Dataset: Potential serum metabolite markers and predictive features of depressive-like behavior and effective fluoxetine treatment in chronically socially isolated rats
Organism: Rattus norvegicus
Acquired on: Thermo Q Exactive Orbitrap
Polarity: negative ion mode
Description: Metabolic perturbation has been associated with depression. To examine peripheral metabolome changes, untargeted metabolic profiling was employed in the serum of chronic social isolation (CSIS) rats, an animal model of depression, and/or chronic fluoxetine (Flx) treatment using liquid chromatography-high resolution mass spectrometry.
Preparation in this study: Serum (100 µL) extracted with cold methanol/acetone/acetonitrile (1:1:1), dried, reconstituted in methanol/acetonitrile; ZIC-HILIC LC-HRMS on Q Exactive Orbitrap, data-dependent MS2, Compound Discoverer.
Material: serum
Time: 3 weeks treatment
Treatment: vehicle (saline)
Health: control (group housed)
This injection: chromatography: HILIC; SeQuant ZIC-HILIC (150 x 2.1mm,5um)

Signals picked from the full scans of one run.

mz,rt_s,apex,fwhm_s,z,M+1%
107.025,437,1.3e4,20,-,-
277.074,437,1.3e4,23,-,-
161.023,437,1.2e4,37,-,-
115.016,437,1.2e4,44,-,-
338.088,441,3.5e5,13,1,14
264.055,441,3.4e5,17,-,-
248.080,441,3.3e5,13,2,29
243.171,441,2.8e5,13,-,-
497.167,441,2.4e5,13,1,30
377.070,441,2.3e5,13,1,16
94.982,441,1.9e5,13,-,-
228.010,441,1.7e5,13,-,-
220.984,441,1.3e5,13,-,-
768.555,441,1.2e5,13,1,44
242.052,441,7.4e4,30,-,-
457.027,441,6.0e4,13,-,-
311.077,441,4.6e4,10,-,-
89.035,441,4.4e4,20,-,-
324.112,441,4.3e4,20,-,-
160.898,441,3.6e4,26,-,-
794.570,441,3.5e4,34,-,-
362.088,441,2.9e4,13,-,-
796.586,441,2.7e4,13,-,-
132.869,444,3.6e5,13,-,-
134.866,444,2.8e5,37,-,-
86.000,444,2.6e5,50,-,-
119.036,444,2.4e5,17,-,-
118.905,444,2.3e5,40,-,-
116.908,444,2.2e5,37,-,-
187.043,444,2.1e5,27,1,8
195.811,444,2.1e5,17,-,-
75.009,444,2.1e5,40,-,-
155.875,444,1.7e5,23,-,-
71.014,444,1.4e5,43,-,-
89.002,444,1.1e5,20,-,-
215.033,444,1.0e5,23,-,-
477.121,444,1.0e5,13,-,-
83.025,444,7.8e4,36,-,-
241.073,444,7.6e4,13,-,-
162.895,444,4.5e4,60,-,-
180.880,444,4.4e4,33,-,-
157.026,444,3.8e4,27,-,-
255.822,444,3.2e4,13,-,-
217.030,444,3.0e4,20,-,-
116.037,444,2.3e4,43,-,-
94.005,444,2.2e4,53,-,-
189.932,444,2.1e4,23,-,-
256.060,444,2.0e4,20,-,-
153.032,444,1.9e4,47,-,-
103.005,444,1.9e4,27,-,-
128.961,444,1.5e4,50,-,-
212.042,444,1.4e4,17,-,-
244.083,444,1.3e4,23,-,-
99.046,444,1.2e4,13,-,-
118.017,444,1.1e4,27,-,-
89.022,447,4.2e5,50,-,-
186.000,447,3.4e5,13,-,-
373.006,447,3.1e5,13,-,-
197.809,447,3.0e5,17,-,-
222.081,447,2.5e5,13,-,-
164.040,447,2.1e5,13,-,-
199.806,447,1.5e5,17,-,-
178.881,447,1.3e5,27,-,-
293.049,447,1.1e5,17,-,-
73.971,447,1.1e5,73,-,-
136.864,447,1.1e5,37,-,-
157.873,447,1.0e5,20,-,-
522.320,447,8.9e4,10,-,-
418.027,447,8.4e4,17,-,-
187.862,447,7.2e4,17,-,-
168.982,447,7.0e4,20,-,-
127.089,447,5.7e4,17,-,-
322.097,447,5.6e4,27,-,-
157.013,447,5.1e4,23,-,-
164.837,447,5.0e4,17,-,-
93.010,447,4.9e4,50,-,-
189.859,447,4.8e4,13,-,-
167.018,447,4.4e4,13,-,-
163.909,447,4.3e4,17,-,-
79.957,447,4.3e4,13,-,-
185.013,447,3.6e4,17,-,-
124.009,447,3.0e4,20,-,-
257.819,447,2.7e4,13,-,-
159.870,447,2.5e4,17,-,-
226.065,447,2.5e4,10,-,-
141.869,447,2.4e4,13,-,-
718.539,447,2.4e4,13,-,-
84.991,447,2.1e4,20,-,-
96.961,447,1.8e4,17,-,-
364.107,447,1.8e4,30,-,-
185.119,447,1.6e4,44,-,-
164.892,447,1.6e4,20,-,-
161.027,447,1.3e4,27,-,-
140.011,447,1.1e4,27,-,-
114.026,447,8.5e3,17,-,-
810.529,451,2.6e5,20,1,47
80.917,451,2.4e5,10,-,-
78.919,451,2.3e5,10,-,-
199.997,451,1.9e5,16,2,19
166.001,451,1.5e5,13,2,24
